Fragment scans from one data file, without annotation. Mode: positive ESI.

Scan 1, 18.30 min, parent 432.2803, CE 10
133.084:2 367.828:3 390.818:3 391.054:6 409.064:7 415.253:73 416.257:9 432.280:100

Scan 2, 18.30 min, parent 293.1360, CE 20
123.041:4 130.086:3 136.008:5 154.018:2 210.950:5 211.064:5 228.912:4 228.961:2 229.074:82 229.995:6 230.078:4 235.094:3 247.085:37 248.005:4 248.128:3 252.091:4 252.873:5 293.136:100

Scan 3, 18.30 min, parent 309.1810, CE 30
55.054:14 59.049:6 80.948:5 83.086:41 84.960:7 85.028:10 126.091:100 135.003:5 166.086:30 175.908:11 193.919:7 203.903:18 221.915:10 245.047:5 245.070:4 257.876:4 286.919:13 291.171:11

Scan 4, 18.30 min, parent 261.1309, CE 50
55.054:8 56.965:100 58.961:9 79.054:8 84.960:20 91.054:12 93.057:19 105.070:9 106.065:8 115.054:21 136.045:10 145.028:8 176.062:13 187.028:13 188.031:10 205.065:18 238.056:20 261.131:21

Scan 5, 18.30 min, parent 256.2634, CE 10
214.917:1 232.928:1 256.263:100

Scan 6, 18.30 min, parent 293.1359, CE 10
123.041:1 211.064:3 228.913:2 229.074:39 229.994:5 230.078:2 247.085:18 248.005:4 251.938:2 251.977:3 252.090:19 252.973:4 253.012:2 269.962:2 270.101:4 270.962:1 276.123:3 293.136:100

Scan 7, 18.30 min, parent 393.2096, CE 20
80.947:1 90.975:1 149.022:1 320.830:2 322.253:1 324.893:2 338.841:1 393.209:100

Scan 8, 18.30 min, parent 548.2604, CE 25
80.946:1 89.058:1 133.084:1 156.075:9 264.267:3 502.254:6 504.268:1 530.530:5 548.260:100

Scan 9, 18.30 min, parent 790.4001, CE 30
70.062:67 72.077:18 86.057:5 86.093:5 110.068:40 263.136:100 264.140:14 310.137:8 421.698:10 422.200:5 480.207:9 527.739:20 528.240:13 577.274:18 577.775:11 763.925:10 764.425:9 790.401:6

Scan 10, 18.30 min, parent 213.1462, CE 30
56.965:20 84.960:100 88.953:35 89.060:27 90.903:17 90.948:20 102.970:24 120.981:17 131.930:12 131.974:22 148.943:13 149.941:79 149.985:26 166.988:20 167.972:18 172.956:14 173.001:23 194.092:14

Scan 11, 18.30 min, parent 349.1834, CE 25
80.947:1 84.959:1 90.976:9 203.902:1 205.097:2 206.928:1 207.112:1 220.934:1 232.928:1 282.905:1 286.860:1 286.932:1 308.845:1 331.190:1 332.221:1 349.183:100

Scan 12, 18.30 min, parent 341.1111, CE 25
84.960:8 276.873:22 276.954:18 277.839:21 277.865:7 277.905:32 279.110:27 294.884:7 294.965:11 295.848:13 295.915:30 308.851:9 317.884:15 318.066:23 323.100:100 324.082:7 324.104:9 341.111:61

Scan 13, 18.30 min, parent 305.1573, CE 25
208.876:68 208.889:75 209.877:65 209.890:64 215.046:26 215.059:30 226.886:25 226.901:27 227.887:24 227.902:24 235.862:73 235.878:69 245.055:48 245.071:49 253.872:100 253.890:83 275.064:32 275.083:35

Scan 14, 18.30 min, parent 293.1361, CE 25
90.976:2 117.997:2 123.041:3 136.008:7 154.018:4 210.950:5 211.064:5 228.913:3 228.961:3 229.074:68 229.995:3 230.078:3 235.094:5 247.085:32 248.005:2 252.091:2 252.872:3 293.136:100

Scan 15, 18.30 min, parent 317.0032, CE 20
155.070:15 196.982:70 213.007:11 232.928:8 235.985:14 236.022:9 250.939:7 253.995:5 254.033:21 257.044:6 269.982:4 273.013:44 274.019:5 276.954:5 293.998:7 294.964:4 312.932:8 317.003:100

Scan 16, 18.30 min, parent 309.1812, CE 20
59.049:8 80.948:4 83.086:7 85.028:5 90.976:4 126.091:98 135.003:8 166.086:22 184.097:5 185.892:4 203.903:26 221.915:13 245.047:7 245.070:5 286.919:16 291.170:100 292.174:8 309.182:7

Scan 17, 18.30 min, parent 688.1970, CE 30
70.065:7 84.045:17 84.081:14 86.097:81 101.071:10 102.055:32 110.072:11 129.102:24 131.118:12 132.102:7 155.082:28 173.092:100 174.096:6 201.087:70 215.139:10 225.123:7 240.135:7 242.150:16

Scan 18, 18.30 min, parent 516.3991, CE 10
86.097:100 132.102:28 173.092:17 201.087:22 514.150:10 514.275:13 514.398:21 514.523:15 514.772:2 516.400:79

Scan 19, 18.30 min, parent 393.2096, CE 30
64.976:1 80.947:2 82.943:1 90.975:1 135.002:1 149.022:2 150.025:1 256.905:1 292.835:1 310.845:1 322.253:1 347.139:1 351.134:2 393.209:100

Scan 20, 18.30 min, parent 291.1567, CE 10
268.997:1 291.156:100

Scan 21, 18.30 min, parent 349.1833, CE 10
349.183:100

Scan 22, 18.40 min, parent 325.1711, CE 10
325.171:100

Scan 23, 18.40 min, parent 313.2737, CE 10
230.890:1 248.900:2 272.034:2 295.227:1 313.274:100

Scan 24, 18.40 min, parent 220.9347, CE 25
56.965:20 84.960:15 89.060:10 90.976:100 97.991:17 114.971:65 116.002:36 132.982:8 134.012:61 137.987:15 152.023:9 155.933:7 156.969:14 157.017:11 174.985:50 175.028:30 176.972:8 198.001:43

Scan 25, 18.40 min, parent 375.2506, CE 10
171.079:1 333.851:1 334.158:3 334.873:1 335.165:2 352.832:1 352.858:2 370.868:1 375.250:100

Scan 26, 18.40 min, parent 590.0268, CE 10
173.092:4 201.087:7 588.025:2 588.167:2 590.027:100

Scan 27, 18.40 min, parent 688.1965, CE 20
86.095:7 102.054:2 155.081:4 173.091:29 201.086:38 202.090:3 314.171:4 654.507:3 654.675:7 654.843:6 655.011:6 655.180:7 655.348:4 685.526:3 685.693:4 685.861:6 686.026:2 688.197:100

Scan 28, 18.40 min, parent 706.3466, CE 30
70.065:12 86.060:10 86.097:100 110.071:9 129.102:7 143.118:9 171.077:18 225.124:6 227.114:11 367.234:13 395.229:5 424.201:21 424.703:6 434.203:6 439.194:23 480.208:5 509.235:6 538.262:6

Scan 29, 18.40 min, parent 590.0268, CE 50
70.065:63 72.080:6 83.060:7 84.044:64 84.080:51 86.096:100 101.071:15 102.055:42 110.071:77 129.102:41 131.117:8 155.081:10 157.096:6 173.092:21 183.149:10 197.128:9 215.139:8 240.134:7

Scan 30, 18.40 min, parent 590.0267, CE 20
84.044:3 86.096:15 102.055:14 155.081:20 173.092:100 174.096:7 201.087:85 202.091:7 242.150:5 314.171:3 470.918:3 471.252:3 561.729:3 587.597:6 587.740:6 587.883:7 588.027:4 590.027:16

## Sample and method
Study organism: Homo sapiens
Dataset: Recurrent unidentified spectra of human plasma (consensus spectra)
